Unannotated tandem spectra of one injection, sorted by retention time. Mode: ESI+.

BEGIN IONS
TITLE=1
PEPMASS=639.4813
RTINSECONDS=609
225.0732 999
211.0572 509
226.0789 320
264.1179 201
207.0621 167
161.0574 115
179.0706 106
243.0834 95
229.0674 93
253.0686 92
189.0532 84
151.0752 83
212.0616 76
264.2641 75
601.4806 74
250.2518 72
183.0650 69
193.1427 67
197.0790 67
213.1322 60
226.9534 52
603.4777 52
193.1093 50
301.2979 49
177.0876 48
262.1075 47
134.0716 47
166.1395 47
220.1006 47
271.2448 47
519.5323 47
310.1744 46
208.0679 45
400.3204 45
403.2090 45
487.4582 45
END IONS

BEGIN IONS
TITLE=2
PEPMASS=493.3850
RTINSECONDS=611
381.2612 999
493.3857 909
382.2624 213
269.1359 155
381.3384 95
491.3001 90
223.1294 89
105.0216 86
138.1413 86
135.0031 83
221.1518 79
401.0686 77
433.2701 75
111.0557 74
177.1089 74
181.1526 72
125.1616 71
254.2810 68
319.1481 68
242.2783 67
383.3122 67
411.7437 67
191.0601 66
123.0800 65
153.0423 65
269.1690 65
321.1754 65
205.0048 63
362.8803 63
445.3647 63
491.3457 63
123.0381 62
199.1474 62
155.1148 61
193.0766 61
197.0799 61
END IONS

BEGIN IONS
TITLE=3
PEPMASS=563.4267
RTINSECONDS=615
563.4279 999
451.2988 213
282.3164 191
561.4150 186
337.1618 108
226.9477 84
468.9294 81
131.0396 76
427.3247 73
158.9632 72
449.3633 72
449.2930 71
97.0810 70
249.2272 70
267.0969 70
180.0975 69
275.2175 69
102.0688 67
268.1147 67
277.0970 67
226.2505 66
293.1765 66
351.3639 65
375.3798 65
315.2965 62
380.3876 62
493.3727 62
538.0123 62
194.1166 61
328.3398 61
335.1862 61
536.6207 61
170.0527 59
543.5222 59
173.1319 58
269.1442 58
END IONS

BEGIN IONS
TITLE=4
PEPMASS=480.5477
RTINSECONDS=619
480.5469 999
477.3859 142
164.0836 128
478.5339 128
130.1560 126
417.1461 124
109.1018 120
163.0693 116
237.2155 116
127.0813 105
207.0935 103
227.1004 103
235.0926 103
226.2505 101
409.3032 101
123.1151 99
299.2075 95
255.2790 91
151.1450 87
322.3308 87
364.1842 87
124.0854 83
307.2933 83
361.2352 83
399.2517 80
442.3121 80
225.1158 76
270.3194 72
227.2053 70
413.2578 70
443.4206 66
477.2607 66
452.4656 62
207.1307 60
179.0613 58
407.1987 58
END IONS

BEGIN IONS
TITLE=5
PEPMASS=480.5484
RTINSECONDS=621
480.5500 999
113.1306 149
336.8218 126
417.3731 114
207.1390 107
244.1101 104
385.9121 100
249.1030 95
99.0867 92
147.1131 92
133.1113 90
238.1009 87
265.2384 86
171.1003 82
138.1342 79
214.2480 79
242.2881 79
121.0989 76
223.0565 76
418.8322 76
282.3092 75
436.4824 75
447.4265 75
226.2502 68
393.2527 68
115.0732 67
448.5414 67
478.3855 65
95.0800 62
401.4148 62
340.0837 61
419.4264 61
363.3271 59
379.1127 59
412.2114 59
407.1862 58
END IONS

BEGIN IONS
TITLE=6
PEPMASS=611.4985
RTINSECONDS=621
282.3140 999
608.4202 513
166.0974 307
609.6091 261
609.4176 196
283.3161 194
608.2994 172
609.5551 155
281.3148 150
239.0895 148
177.1141 145
520.5865 138
608.6791 135
284.2731 133
400.3204 133
351.3187 131
133.0815 128
268.9776 126
310.3390 126
284.3211 123
591.5903 123
197.0770 119
268.2967 116
271.3168 116
356.0588 116
462.8963 116
380.4104 114
609.0645 114
283.2652 111
363.1793 111
538.5862 111
554.5955 111
254.2761 109
324.3602 109
340.9934 109
342.3308 109
END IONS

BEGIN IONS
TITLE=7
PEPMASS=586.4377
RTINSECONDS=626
474.3078 999
530.3740 583
418.2478 389
475.3145 339
586.4409 295
265.1760 283
191.1809 240
181.0466 235
531.3773 195
477.3296 183
133.1044 180
578.7615 170
497.2939 161
266.1853 154
293.1557 154
373.3755 154
529.5340 151
140.0823 139
359.1599 139
532.3875 139
332.3351 137
584.4517 137
109.1037 135
151.0862 135
459.3364 135
124.0899 132
192.1815 132
419.2465 130
367.2058 127
418.1897 127
136.0768 125
201.1636 125
319.2189 125
476.3443 125
183.0650 122
248.1704 122
END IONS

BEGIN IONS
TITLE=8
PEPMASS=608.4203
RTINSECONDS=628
608.4191 999
282.3148 300
605.5125 167
254.2824 163
606.0315 163
298.3138 161
606.5579 152
279.1153 148
141.1311 143
239.1140 139
524.6053 137
141.1665 132
351.1696 128
283.3127 126
338.2934 126
174.0430 124
205.1327 124
431.1704 124
534.1133 124
555.6134 124
338.9665 119
538.5775 119
356.3776 117
519.4868 117
327.1697 115
385.1704 115
333.2669 111
482.5329 111
594.8677 111
571.5772 109
266.2817 106
277.1760 106
296.3395 106
357.0609 106
270.2798 104
371.2123 104
END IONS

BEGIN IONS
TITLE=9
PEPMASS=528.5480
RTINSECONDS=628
528.5484 999
174.1925 154
227.2769 154
165.0575 150
283.3234 150
244.1442 147
508.5370 145
327.1517 141
396.9033 135
480.4266 135
178.1127 127
255.2865 125
133.0654 123
492.5489 123
122.9652 120
184.9713 120
427.2336 116
107.0847 112
177.1087 112
249.2832 112
279.1585 112
124.0853 110
241.2674 106
181.0775 104
490.5569 104
314.1217 102
353.2773 102
133.0861 100
249.0699 100
215.1071 98
141.1571 96
272.2014 96
431.3603 93
214.0123 91
409.4555 91
470.2209 91
END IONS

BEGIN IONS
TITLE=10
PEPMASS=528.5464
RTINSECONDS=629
528.5456 999
525.5621 246
283.3153 225
282.3107 189
251.1157 150
133.0995 135
183.0565 134
151.1934 125
162.9951 108
191.8847 108
173.0790 106
181.0878 104
219.2163 95
278.1426 95
377.2524 93
177.0211 91
254.2966 91
509.5370 91
255.0685 90
120.9893 88
188.0983 88
189.1548 88
491.4016 88
491.5646 88
239.2673 86
257.1458 86
456.4939 86
238.2936 85
245.1044 85
341.3120 85
383.3266 85
526.6321 85
158.9626 83
443.3646 83
255.2765 81
402.1868 81
END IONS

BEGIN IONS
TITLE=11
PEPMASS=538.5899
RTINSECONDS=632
536.5731 999
282.3125 982
254.2810 497
536.6263 244
521.5313 196
492.5419 187
269.2939 179
482.5264 157
283.3214 151
536.4892 136
191.0930 130
265.2676 130
155.0330 127
297.3294 125
307.1259 123
137.1315 119
501.3004 119
151.1522 117
196.9961 117
225.1066 117
269.1439 117
150.0959 115
492.5692 115
272.0737 113
268.2984 111
255.2820 110
493.5511 110
181.0856 108
121.0661 106
240.2576 102
375.3794 102
213.2367 100
325.1165 100
227.2530 98
244.2593 98
465.5002 98
END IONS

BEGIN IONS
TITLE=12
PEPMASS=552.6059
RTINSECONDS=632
282.3148 999
283.3148 359
181.0492 313
254.2833 302
552.6031 288
255.2872 272
226.2527 261
280.2946 225
227.2530 211
482.5728 198
131.8508 195
296.3272 188
240.2645 177
133.1045 168
520.5919 166
550.5975 166
496.5345 159
242.2720 150
213.2367 148
121.1011 145
144.1078 143
281.0497 143
359.2165 143
173.0533 141
268.2999 141
372.1590 139
123.1154 136
136.0490 136
403.2370 134
109.0768 132
369.1816 132
482.5307 132
199.0548 129
464.5152 129
477.2689 129
361.3067 125
END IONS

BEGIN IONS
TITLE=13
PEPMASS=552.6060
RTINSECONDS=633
282.3126 999
550.5958 322
254.2808 297
550.6245 247
283.3133 242
268.3040 200
270.3135 186
552.5989 152
482.5265 147
87.0773 143
464.5201 141
324.3860 130
221.1134 123
374.9946 119
110.0714 109
477.2345 109
520.5737 107
517.2789 106
294.9489 102
212.2338 101
257.1243 101
324.1104 101
481.2553 101
141.1006 99
428.2701 97
158.9206 95
520.6035 95
307.1156 94
266.2820 92
504.5504 92
119.1428 90
156.9970 90
163.0947 90
179.1756 90
158.9632 89
219.0640 89
END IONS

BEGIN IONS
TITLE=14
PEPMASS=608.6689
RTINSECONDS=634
282.3129 999
520.5802 572
283.3156 208
492.5531 169
521.5818 167
606.4825 135
296.3365 132
324.3587 130
240.2684 129
227.1483 112
313.1751 110
269.1017 107
510.9465 107
197.0716 105
311.2784 105
271.1108 104
571.2168 100
133.1069 99
215.0053 99
298.3416 99
479.2931 99
522.5745 99
193.0766 97
282.2026 97
337.1687 97
482.5393 97
559.4816 97
539.5884 95
64.0363 94
286.3080 94
306.2071 94
606.4243 94
254.2818 92
284.2633 85
437.2930 85
606.3796 84
END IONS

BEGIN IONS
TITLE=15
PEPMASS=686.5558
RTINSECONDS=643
241.0684 999
221.0418 267
239.0546 250
197.0828 183
297.1310 140
315.1406 140
242.0715 121
113.1349 118
259.0798 118
169.0471 117
313.1244 114
257.0674 95
213.0763 83
578.3710 83
222.0439 75
577.3624 72
195.0634 71
317.1379 65
684.5024 65
214.9995 55
179.0690 54
352.1465 54
97.0671 53
260.0810 51
391.2177 51
611.2990 51
171.8318 51
297.0794 51
296.9561 48
621.5195 48
118.0929 47
151.0936 47
164.1218 47
167.1172 45
175.1489 44
351.1886 44
END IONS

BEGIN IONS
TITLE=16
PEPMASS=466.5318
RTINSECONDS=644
466.5343 999
203.1306 124
237.1082 113
123.0403 100
338.2570 99
233.0882 89
249.1045 87
123.0822 85
357.2339 85
124.0853 84
125.1482 84
130.1105 84
147.1108 84
197.0742 82
239.2279 82
329.0818 82
163.0717 78
137.0943 74
242.1452 74
277.1431 74
409.2345 74
138.0968 72
293.1660 72
393.1937 72
295.1501 71
192.0780 70
450.4337 68
165.0831 67
231.1138 66
292.1628 66
163.1453 64
251.1290 64
382.7246 64
291.1580 63
421.2277 63
91.0650 60
END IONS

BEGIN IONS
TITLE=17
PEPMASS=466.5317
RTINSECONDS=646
466.5317 999
362.9406 152
442.7464 111
310.3074 107
245.8305 99
201.1297 98
158.9655 95
135.1139 93
307.2163 93
121.0617 91
198.0800 91
123.0402 84
97.0652 79
195.0674 77
332.3060 77
251.1163 74
243.2847 72
323.1553 72
376.0844 70
137.0593 68
217.2669 68
223.1277 67
252.9560 67
380.4219 65
401.2833 65
253.1078 64
331.1403 64
161.0902 63
265.1089 61
265.1736 61
394.2111 61
424.4566 61
263.1677 60
211.0912 59
351.1808 59
449.2236 59
END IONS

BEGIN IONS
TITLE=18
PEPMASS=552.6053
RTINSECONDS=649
254.2809 999
282.3142 701
226.2509 452
550.5909 422
268.2938 266
464.5155 266
255.2785 253
550.6340 187
482.5331 164
423.4699 147
283.3168 145
240.2617 141
483.5246 134
258.0011 132
163.1477 119
241.3043 117
125.0213 113
304.7994 113
496.5346 113
494.2573 111
219.0165 109
285.2825 109
341.0555 109
427.4757 107
163.0309 106
298.3479 106
181.0453 104
251.1206 104
269.1044 102
321.2354 100
102.0867 98
191.0625 98
324.1491 98
321.1998 96
464.0298 96
251.1539 94
END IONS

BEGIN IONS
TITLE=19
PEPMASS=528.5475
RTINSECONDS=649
528.5515 999
282.3180 226
525.8531 164
233.0272 136
526.5234 124
254.2831 116
510.9410 114
158.9604 112
315.0663 112
365.1856 112
199.2200 102
509.5446 102
302.1746 100
241.2651 98
405.2708 98
155.0353 96
204.1146 96
341.1436 96
465.5168 96
110.0691 92
314.1215 92
513.4468 92
256.2862 90
313.1674 90
257.0824 88
283.3118 88
494.5490 88
526.4778 86
293.1383 84
295.1429 84
381.2168 82
464.2654 82
470.3757 82
522.2628 82
317.2789 80
284.3231 78
END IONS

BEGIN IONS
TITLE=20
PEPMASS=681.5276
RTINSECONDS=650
253.0682 999
181.0446 390
209.0784 311
235.0569 304
254.0717 278
239.0520 223
309.1274 191
191.0689 169
163.0738 157
161.0592 124
264.2650 84
355.1138 82
145.8788 76
607.4060 76
90.0870 75
293.3063 75
329.1427 73
425.1568 73
188.1449 72
133.0630 70
135.0445 70
271.0749 70
117.0732 69
180.8608 69
207.0688 69
210.0786 69
282.2755 69
377.2722 69
283.2616 68
187.1456 67
206.7556 67
625.5736 67
182.0510 66
166.0932 65
235.1195 65
115.0902 64
END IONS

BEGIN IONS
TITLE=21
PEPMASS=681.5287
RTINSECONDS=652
253.0690 999
181.0471 295
209.0807 288
207.0614 270
254.0712 218
235.0565 165
182.0516 155
191.0686 136
163.0767 125
310.1404 95
210.0887 76
607.4034 73
192.0727 69
113.1307 67
310.1714 63
271.0745 62
564.5853 60
254.1148 59
135.0841 58
135.9518 58
142.1699 58
309.1307 58
321.2754 58
225.0722 56
291.2295 55
51.9523 55
134.8508 55
164.0786 55
229.1119 55
520.6046 55
179.1092 54
433.2953 54
135.0475 53
193.1154 53
235.1109 53
311.9734 53
END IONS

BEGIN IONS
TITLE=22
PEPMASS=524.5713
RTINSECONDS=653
254.2818 999
282.3135 684
522.5712 309
270.3122 284
492.5501 242
256.2567 197
226.2496 188
436.4838 187
256.2755 164
255.2847 159
240.2593 145
270.2745 143
283.3132 138
133.0886 130
459.4182 123
507.5306 122
380.4166 120
137.0642 114
214.2515 114
319.1094 114
184.9771 112
199.2262 112
221.1905 110
273.1506 110
295.1472 104
177.1091 102
238.1044 101
239.2608 101
253.2570 101
297.3354 101
317.3329 101
236.1423 99
437.4721 99
133.9407 97
184.2290 96
283.1420 96
END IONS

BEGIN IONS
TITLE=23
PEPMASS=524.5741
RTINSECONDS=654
254.2818 999
492.5496 461
282.3127 409
255.2838 324
522.5635 302
506.5265 250
270.3114 208
268.2970 194
240.2696 188
242.2822 185
226.2503 183
478.5310 152
284.2966 148
123.1219 145
196.1044 138
301.1358 132
481.3553 130
135.1232 129
374.3018 129
363.1794 121
438.4933 121
253.1585 116
282.2726 116
125.0792 114
489.4747 114
177.0916 110
256.2579 110
112.0949 107
437.4881 107
431.2904 100
454.5055 100
508.5295 100
121.1033 98
310.3426 98
129.1510 96
261.1173 96
END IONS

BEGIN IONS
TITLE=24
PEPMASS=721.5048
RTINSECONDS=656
663.4533 999
607.3895 492
685.4386 454
664.4617 305
551.3300 225
608.3941 207
184.0722 186
719.5189 172
495.2602 162
609.3898 152
719.4788 151
665.4433 127
291.2245 123
340.2193 123
216.9272 114
718.1950 114
718.8326 112
640.9403 103
664.5389 98
157.1214 96
177.1087 93
375.2291 93
685.5309 93
276.1346 90
552.3348 90
577.5808 88
243.2971 85
277.2455 85
496.2547 85
606.6825 83
676.5628 83
718.6159 83
604.6572 82
518.5359 80
610.3846 80
123.0446 79
END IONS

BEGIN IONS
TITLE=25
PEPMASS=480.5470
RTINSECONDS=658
480.5469 999
275.2699 85
350.2279 85
90.9797 84
132.1019 83
167.1376 83
344.3012 81
436.5115 79
243.2816 75
312.1309 75
478.2377 75
342.1616 73
125.1303 72
163.0006 72
336.1581 72
346.2403 72
441.2921 71
99.0788 69
165.0550 69
237.2183 69
306.2764 69
478.4377 69
124.0853 68
270.3125 67
309.1600 67
254.2825 65
295.1398 65
324.3249 65
309.2125 64
423.2331 64
310.1429 63
447.3844 63
276.1643 61
277.1331 61
303.8149 61
235.1441 59
END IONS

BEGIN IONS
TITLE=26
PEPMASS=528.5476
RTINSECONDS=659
528.5488 999
181.0856 157
255.2893 140
421.2561 123
193.0240 121
187.0370 117
287.3075 114
254.2793 112
281.1615 112
275.1512 110
247.1350 108
363.1225 108
257.2930 106
232.9455 104
269.3036 102
295.1056 102
256.0924 100
283.3239 100
525.5653 100
525.2703 98
158.9731 97
271.1138 97
211.0480 95
526.3004 95
327.3244 89
140.1459 87
165.0269 87
409.0535 87
458.0805 83
507.5280 83
373.2680 81
155.0701 79
207.1018 79
411.2474 79
457.2386 79
522.3224 79
END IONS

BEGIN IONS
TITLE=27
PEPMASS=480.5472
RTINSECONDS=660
480.5478 999
309.1193 172
308.1679 168
425.1445 153
242.2810 149
337.1899 146
249.1167 141
191.1449 139
319.1156 139
212.2304 134
478.3067 132
309.1667 129
327.1946 129
148.9800 122
224.0935 120
300.1944 120
434.1801 120
274.9662 117
375.2172 117
420.3138 117
407.2018 115
267.1093 113
233.2275 110
361.1966 108
193.0801 105
409.2138 105
477.0816 105
179.0675 98
127.1505 96
365.0754 96
369.0933 96
370.3278 96
196.9902 93
323.1800 93
263.1606 91
231.1316 89
END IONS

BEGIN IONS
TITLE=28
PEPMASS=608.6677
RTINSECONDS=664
282.3139 999
520.5768 326
283.3135 234
492.5474 228
608.6642 203
521.5930 149
355.0684 144
268.3001 140
538.5900 120
482.5264 113
129.9453 103
483.5475 99
183.2158 97
325.2961 97
177.1778 93
285.3234 92
311.1407 87
327.1400 87
560.6248 87
296.3256 86
179.0267 85
240.2992 85
280.2925 83
437.4760 83
579.6328 82
606.3210 82
147.1229 80
267.8315 80
464.5140 80
493.5559 80
111.0453 79
411.2519 79
335.1425 77
225.0710 76
284.3270 76
520.3124 76
END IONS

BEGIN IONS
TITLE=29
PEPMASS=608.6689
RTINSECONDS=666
282.3127 999
283.3166 230
520.5835 200
268.3014 195
454.4852 176
482.5230 163
494.5632 137
492.5591 134
538.5914 129
228.1466 111
355.0709 111
149.1038 110
272.2865 110
284.3148 108
136.0488 106
113.0966 105
181.1362 105
325.2129 105
525.2926 105
254.0160 103
268.1238 102
240.2648 98
483.5482 98
521.5814 98
300.0602 97
521.5317 95
371.1776 93
373.2369 93
553.4504 93
296.3251 92
300.3288 92
433.0543 92
354.3726 89
423.4699 89
524.5912 89
178.1100 87
END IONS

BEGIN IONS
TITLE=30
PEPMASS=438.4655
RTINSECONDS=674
438.4651 999
158.9609 150
124.0568 140
151.1086 140
225.8533 134
256.8665 132
284.2960 132
242.2426 130
427.9458 117
353.2072 115
197.0719 113
298.3043 113
123.1199 111
193.0797 111
255.0547 111
228.2274 104
301.1399 102
391.1594 102
423.0869 102
124.0878 100
125.1017 100
107.0460 96
233.0766 94
325.1638 92
378.2394 92
135.0034 88
198.2260 88
317.2446 88
277.1337 86
387.3592 86
302.1998 84
351.2450 84
111.0915 82
223.1074 82
257.1502 79
273.1442 79
END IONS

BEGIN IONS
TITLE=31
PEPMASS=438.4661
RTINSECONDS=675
438.4666 999
225.0681 204
158.1223 180
95.0841 164
228.2432 157
278.1105 157
135.0402 150
223.1013 148
141.0700 139
339.2380 139
209.0763 135
391.1905 128
253.2095 126
137.0549 121
299.3108 121
124.0899 119
141.1219 119
166.0783 119
237.1330 119
77.9683 117
126.0527 117
214.1232 117
219.0935 117
293.1664 117
351.2373 117
284.3104 115
436.3470 115
109.1060 110
179.0401 110
179.0640 110
181.0484 110
237.1085 105
245.2236 103
222.1197 101
58.9565 99
187.0672 99
END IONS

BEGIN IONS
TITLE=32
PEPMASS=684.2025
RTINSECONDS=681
429.0876 999
355.0686 679
359.0252 521
341.0152 469
356.0649 460
221.0815 438
239.0946 385
222.0869 381
225.0388 330
149.0444 284
431.0837 273
295.1018 240
430.0898 223
607.4032 223
223.0587 210
341.0708 206
281.0413 200
360.0259 200
490.0663 191
564.1932 189
361.0280 185
299.0560 170
371.1000 168
284.2667 162
239.0713 156
475.0025 151
357.0804 145
167.0556 137
297.1069 137
428.9533 137
430.1731 137
353.1545 135
237.1037 130
682.4239 128
147.0617 126
410.2246 124
END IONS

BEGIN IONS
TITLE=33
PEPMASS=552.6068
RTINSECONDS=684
254.2811 999
282.3112 723
283.3230 349
464.5196 343
550.6144 331
226.2511 290
268.2966 219
296.3281 193
552.6066 185
496.5406 170
240.2619 167
237.1081 156
295.1158 134
161.1003 128
46.9684 126
380.4452 126
248.1046 124
295.1432 122
123.0424 118
307.2198 118
520.5777 118
277.2025 114
371.2238 114
223.0505 112
251.1257 112
381.3763 112
513.4608 110
100.1182 108
532.5297 108
212.2393 106
267.1355 106
303.2296 106
345.1426 106
227.2558 104
256.2960 104
263.1963 104
END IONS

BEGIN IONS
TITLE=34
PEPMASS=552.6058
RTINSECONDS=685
254.2833 999
282.3140 860
550.5914 483
283.3155 290
226.2506 276
268.3005 245
255.2834 215
464.5208 210
482.5297 157
144.0770 133
520.5815 127
240.2663 110
519.3563 103
474.5766 100
227.2527 97
552.6047 96
179.1784 95
301.1396 93
267.1099 92
369.1439 92
496.5650 92
161.1157 89
293.1232 88
436.4955 86
503.3682 86
549.3350 86
123.0801 85
223.0627 85
213.2486 83
409.2189 83
344.1431 82
465.5109 82
256.9492 79
381.1284 78
491.5532 76
175.1859 75
END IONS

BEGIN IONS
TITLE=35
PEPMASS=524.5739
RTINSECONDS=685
254.2818 999
282.3154 777
522.5917 334
492.5492 317
283.3194 282
522.5601 251
240.2667 246
268.2952 246
198.2222 235
255.2832 231
436.4863 224
242.2839 178
524.5759 163
67.8988 158
223.2052 156
226.2564 156
506.5307 145
260.1293 143
195.1260 136
478.8210 136
283.3526 134
520.5801 128
97.1026 125
279.1490 123
184.2100 121
284.3137 121
517.2204 121
187.0672 119
249.1519 119
281.2552 119
493.5565 119
150.0985 117
193.9256 117
303.0328 112
181.0751 110
235.1658 108
END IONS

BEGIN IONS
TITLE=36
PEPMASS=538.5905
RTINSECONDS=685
536.5781 999
282.3147 752
254.2820 706
482.5311 405
492.5505 266
255.2886 251
226.2555 247
283.3161 202
241.2215 175
535.3254 171
156.1763 164
252.0878 154
269.3040 148
220.2012 143
272.2872 137
221.0840 135
483.3378 133
178.0892 131
174.1508 129
247.2479 126
527.4400 124
181.0808 122
536.3859 122
255.0060 118
483.5350 118
311.3452 114
263.1645 112
411.1876 112
212.2339 110
295.1436 110
521.5330 110
284.1663 107
367.1720 107
371.3584 107
240.2648 105
124.0855 103
END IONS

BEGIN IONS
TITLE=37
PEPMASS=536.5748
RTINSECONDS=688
536.5771 999
282.3117 819
254.2819 632
482.5253 410
492.5465 326
255.2840 247
270.3108 230
268.2983 169
487.2778 167
253.1171 147
378.3774 145
194.1273 137
296.3291 135
492.5927 133
122.1005 126
310.3107 126
507.5769 126
123.0864 122
175.0119 122
209.1894 122
330.2075 122
121.1098 120
191.0653 118
283.3109 118
270.2751 116
277.1361 116
302.9872 116
222.1310 114
240.2833 114
109.0995 112
179.0636 112
351.1321 112
132.0995 110
177.0901 110
277.1659 110
241.2642 108
END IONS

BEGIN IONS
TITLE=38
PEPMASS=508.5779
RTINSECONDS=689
508.5805 999
506.5116 98
238.1344 96
291.1509 91
284.3433 85
123.0435 84
343.1585 83
254.3108 81
469.3030 81
273.0547 80
281.1279 80
110.0712 79
209.0715 74
226.2501 74
413.0429 74
121.0245 71
242.2841 71
315.1581 71
506.3355 70
464.5139 68
465.1953 68
326.2103 67
223.0919 64
355.1701 64
173.0191 63
271.1104 63
301.1803 63
307.1464 63
251.0909 62
319.3359 62
323.2873 62
241.2673 60
270.3119 60
217.1467 59
254.2859 59
371.1508 58
END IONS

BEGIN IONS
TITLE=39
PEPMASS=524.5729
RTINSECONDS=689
254.2805 999
522.5605 557
282.3126 520
283.3171 367
522.5999 308
226.2507 260
464.5156 202
521.5877 191
524.5771 178
255.2855 176
493.5572 161
177.0108 143
240.2647 137
284.2942 134
124.0874 130
296.3271 128
268.3008 126
259.1294 123
214.2566 119
182.0818 115
281.1292 114
256.2596 108
507.5232 108
387.3228 106
178.1126 105
198.2234 103
406.2558 103
227.2542 101
109.0974 99
223.1632 99
249.1105 99
268.1304 99
271.1136 99
135.0815 97
234.9916 95
285.2926 95
END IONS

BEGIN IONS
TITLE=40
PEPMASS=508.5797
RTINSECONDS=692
508.5831 999
506.5802 78
371.1556 73
169.1949 64
270.3147 64
295.1159 60
493.5032 60
317.1700 58
506.3737 57
123.0449 56
455.5110 56
237.9725 55
460.8679 54
151.1451 53
282.3130 52
281.1286 50
307.1437 50
201.1104 49
257.0671 48
334.2117 48
137.0549 47
165.1447 47
449.1486 47
135.0910 46
265.1385 46
131.0693 45
450.3458 45
506.6540 45
256.2994 44
277.1435 44
492.5102 44
506.1058 44
191.0630 43
251.1199 43
177.1117 42
179.1784 42
END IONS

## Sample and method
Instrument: maXis
Run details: run type: blank
Dataset: Rapid Response CF94
